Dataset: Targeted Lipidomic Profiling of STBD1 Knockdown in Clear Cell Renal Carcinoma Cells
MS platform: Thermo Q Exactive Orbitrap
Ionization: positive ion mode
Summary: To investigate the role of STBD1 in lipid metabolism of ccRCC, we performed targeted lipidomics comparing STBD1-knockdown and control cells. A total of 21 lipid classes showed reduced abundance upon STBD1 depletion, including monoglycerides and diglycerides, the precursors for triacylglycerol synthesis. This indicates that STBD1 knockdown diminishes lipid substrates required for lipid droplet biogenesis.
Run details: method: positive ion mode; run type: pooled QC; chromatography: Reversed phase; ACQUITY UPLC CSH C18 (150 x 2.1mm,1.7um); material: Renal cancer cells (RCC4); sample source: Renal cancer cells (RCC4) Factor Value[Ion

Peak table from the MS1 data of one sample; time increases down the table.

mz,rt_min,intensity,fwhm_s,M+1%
726.6605,15.08,5.4e4,11,-
769.6318,15.08,5.4e4,10,-
556.8599,15.08,4.2e4,12,-
257.1746,15.08,4.2e4,16,-
752.5649,15.08,4.1e4,20,-
330.2637,15.08,4.0e4,15,-
844.7141,15.08,4.0e4,13,-
1170.3436,15.10,7.9e5,8,109
1169.3419,15.10,6.7e5,8,-
1129.1878,15.10,6.6e5,6,103
1113.2908,15.10,5.2e5,6,99
1143.3330,15.10,3.9e5,6,93
579.6188,15.10,3.9e5,5,-
1142.3287,15.10,3.3e5,6,-
1129.4845,15.10,2.2e5,5,105
1127.3164,15.10,1.9e5,8,-
355.0694,15.10,1.9e5,6,-
282.0745,15.10,1.4e5,6,46
282.3241,15.10,1.2e5,6,-
1030.8191,15.10,9.0e4,10,60
540.4474,15.10,8.7e4,104,-
547.4723,15.10,8.4e4,10,-
281.8258,15.10,7.0e4,6,-
514.5210,15.10,5.1e4,16,-
1014.8306,15.10,5.0e4,7,-
208.1330,15.10,4.6e4,10,-
899.6972,15.10,4.4e4,15,-
228.2321,15.10,4.0e4,16,-
249.1847,15.10,3.9e4,11,-
234.2213,15.10,3.8e4,11,-
237.2213,15.10,3.7e4,54,-
868.7252,15.13,6.6e4,15,72
536.1664,15.13,3.7e4,16,-
680.6921,15.16,3.5e5,7,48
702.6740,15.16,3.4e5,5,-
772.7152,15.16,1.4e5,7,-
510.5115,15.16,1.1e5,7,-
732.7214,15.16,9.8e4,5,-
1421.9458,15.16,6.2e4,8,76
1019.0130,15.16,5.1e4,6,93
757.6322,15.16,5.1e4,15,-
1416.9930,15.16,4.6e4,8,88
724.7186,15.18,1.2e5,5,-
573.4884,15.18,8.9e4,15,44
752.6770,15.18,5.5e4,15,-
746.7003,15.21,1.1e5,7,-
1447.9636,15.21,7.8e4,10,97
1443.0092,15.21,7.2e4,11,92
1426.9866,15.21,6.0e4,10,47
883.7414,15.24,6.2e4,13,-
861.6799,15.27,2.3e5,20,58
856.7246,15.27,2.1e5,18,54
877.6545,15.27,6.2e4,18,55
1005.7593,15.27,6.1e4,8,78
1000.8033,15.27,4.6e4,11,76
1469.0237,15.30,6.7e4,18,94
887.6958,15.30,5.5e4,11,58
1474.9793,15.30,4.6e4,20,57
729.6369,15.32,1.8e5,10,52
724.6822,15.32,4.4e4,7,-
755.6536,15.35,1.3e5,7,-
703.6217,15.38,1.5e5,6,-
783.6484,15.38,5.0e4,13,-
901.6466,15.43,5.0e5,6,57
907.7284,15.43,4.0e5,6,73
922.7657,15.43,2.7e5,8,91
413.2665,15.43,1.2e5,90,-
723.6264,15.43,9.6e4,6,-
949.7268,15.43,6.7e4,16,-
299.2215,15.43,5.2e4,40,-
497.4239,15.43,4.7e4,8,-
281.2109,15.43,4.5e4,13,-
262.2525,15.43,4.3e4,16,-
625.5197,15.43,4.0e4,39,-
342.3086,15.43,3.7e4,23,-
1243.3615,15.46,6.8e5,6,107
1204.4775,15.46,5.8e5,6,-
1188.3097,15.46,5.7e5,6,69
766.6916,15.46,4.8e5,10,48
1187.3088,15.46,4.4e5,6,-
1201.3379,15.46,4.3e5,6,-
1218.3494,15.46,3.7e5,6,-
740.6753,15.46,3.5e5,6,50
745.6313,15.46,2.8e5,6,67
902.7568,15.46,1.4e5,11,57
445.1195,15.46,1.3e5,6,-
301.0778,15.46,1.3e5,6,-
944.7705,15.46,9.8e4,8,69
355.2841,15.46,9.5e4,64,-
600.4688,15.46,7.6e4,20,-
766.5811,15.46,6.9e4,31,-
1376.9655,15.46,6.7e4,10,-
281.2474,15.46,6.7e4,20,-
271.1901,15.46,6.4e4,16,-
1469.9348,15.46,5.9e4,13,-
219.2103,15.46,5.8e4,13,-
209.1535,15.46,5.8e4,39,-
699.4926,15.46,5.8e4,13,-
377.3258,15.46,5.7e4,13,-
540.5354,15.46,5.1e4,15,-
